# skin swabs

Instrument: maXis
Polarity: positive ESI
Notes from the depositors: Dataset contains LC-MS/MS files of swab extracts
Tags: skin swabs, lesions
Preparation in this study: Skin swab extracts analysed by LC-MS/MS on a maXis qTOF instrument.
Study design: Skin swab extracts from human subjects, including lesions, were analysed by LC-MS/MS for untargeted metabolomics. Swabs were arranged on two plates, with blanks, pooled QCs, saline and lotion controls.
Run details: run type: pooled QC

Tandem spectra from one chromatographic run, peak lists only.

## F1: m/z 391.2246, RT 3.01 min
strong (>30%): 391.229
medium (5-30%): 229.010 233.069 240.967 242.038 345.182 374.949 380.218 383.956 389.208

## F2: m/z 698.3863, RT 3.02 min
strong (>30%): 698.387
medium (5-30%): 177.089 229.114 281.178 315.168 396.057 427.182 462.993 522.134 664.198

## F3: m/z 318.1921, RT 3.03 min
strong (>30%): 89.060 133.086
medium (5-30%): 111.074 124.082 130.088 131.072 134.087 155.104 177.115 318.192

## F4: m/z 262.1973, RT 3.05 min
strong (>30%): 206.137
medium (5-30%): 104.027 158.035 160.032 164.916 170.119 188.126 207.142 220.971 262.201

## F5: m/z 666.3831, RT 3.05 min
strong (>30%): 622.031 666.389
medium (5-30%): 103.037 133.089 235.134 351.959 475.992 524.738 623.046 649.368

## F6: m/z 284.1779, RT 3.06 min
strong (>30%): 284.182
medium (5-30%): 135.114 164.995 177.162 228.120 247.128 249.096 250.009 265.151

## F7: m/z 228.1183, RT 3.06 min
strong (>30%): 228.116
medium (5-30%): 137.094 153.089 159.912 181.123 185.977 186.955 195.100 204.966

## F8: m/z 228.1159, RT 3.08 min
strong (>30%): 145.928 160.161 182.113 210.112

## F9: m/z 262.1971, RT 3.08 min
strong (>30%): 113.058 158.038 188.126 206.138
medium (5-30%): 118.086 181.119 199.092 242.998 245.113
weak (<5%): 207.128

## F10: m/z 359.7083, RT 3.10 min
strong (>30%): 80.054 89.061 151.096 166.090 177.111 210.118 239.146 243.152 351.193 352.193

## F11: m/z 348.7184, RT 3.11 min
strong (>30%): 119.087 133.086 155.093 164.099 177.115 178.116 196.091 214.183 221.135 243.146

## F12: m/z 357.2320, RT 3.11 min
strong (>30%): 86.094 89.061 124.102 144.077 233.066 260.054 262.074 323.164 331.210 340.208

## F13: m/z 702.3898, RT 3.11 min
strong (>30%): 244.137 702.391
medium (5-30%): 213.127 351.951 536.137 537.279 566.718 644.018 656.347 683.183

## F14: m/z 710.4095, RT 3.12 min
strong (>30%): 710.409
medium (5-30%): 133.091 228.123 332.165 413.976 542.768 622.023 634.633 693.384 700.324

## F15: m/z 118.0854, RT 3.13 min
strong (>30%): 118.086
medium (5-30%): 118.025
weak (<5%): 118.118

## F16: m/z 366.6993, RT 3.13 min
strong (>30%): 103.042 365.123
medium (5-30%): 91.077 195.121 199.143 219.103 266.873 273.073 283.167 358.188

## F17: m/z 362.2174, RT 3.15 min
strong (>30%): 89.062 133.085
medium (5-30%): 131.076 177.112 193.051 221.144 228.125 324.210 327.208 362.218

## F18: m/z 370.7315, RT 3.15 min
strong (>30%): 89.059 133.086 177.110 265.162
medium (5-30%): 77.075 155.096 160.046 209.126 309.180 362.229

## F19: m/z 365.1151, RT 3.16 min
strong (>30%): 89.059 365.118
medium (5-30%): 130.086 133.080 213.008 220.941 253.178 261.056 317.184 327.184

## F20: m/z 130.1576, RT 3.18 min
strong (>30%): 130.158
medium (5-30%): 110.019

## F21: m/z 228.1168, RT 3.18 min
strong (>30%): 228.120
medium (5-30%): 103.076 139.108 183.124 186.955
weak (<5%): 105.027

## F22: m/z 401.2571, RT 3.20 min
strong (>30%): 133.085 177.113 384.235 392.745
medium (5-30%): 89.060 239.147 265.166 384.738 393.242 395.226

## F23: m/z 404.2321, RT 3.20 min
strong (>30%): 89.060 133.084 177.110 188.116 210.119 395.226 395.722
medium (5-30%): 205.089 232.133 398.706

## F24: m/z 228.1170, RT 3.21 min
strong (>30%): 228.119
medium (5-30%): 121.100 183.988

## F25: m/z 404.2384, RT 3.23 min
strong (>30%): 193.050
medium (5-30%): 177.113 219.151 245.114 287.981 305.992 348.176 381.694 387.176 395.239

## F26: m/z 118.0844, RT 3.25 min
strong (>30%): 118.088
weak (<5%): 118.472

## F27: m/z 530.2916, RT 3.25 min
strong (>30%): 229.154 474.188 530.293
medium (5-30%): 127.088 140.070 155.081 197.150 203.076 341.186 528.147

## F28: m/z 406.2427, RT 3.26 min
strong (>30%): 89.059 133.085 193.050 199.131 221.143 281.059 327.230 406.246
medium (5-30%): 155.101 362.230

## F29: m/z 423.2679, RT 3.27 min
strong (>30%): 133.084 177.111 406.242 415.258 417.254
medium (5-30%): 295.190 317.203 344.738 414.765 417.737

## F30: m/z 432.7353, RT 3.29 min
strong (>30%): 228.119
medium (5-30%): 89.061 103.041 103.069 133.084 166.096 177.107 258.934 299.168 424.235
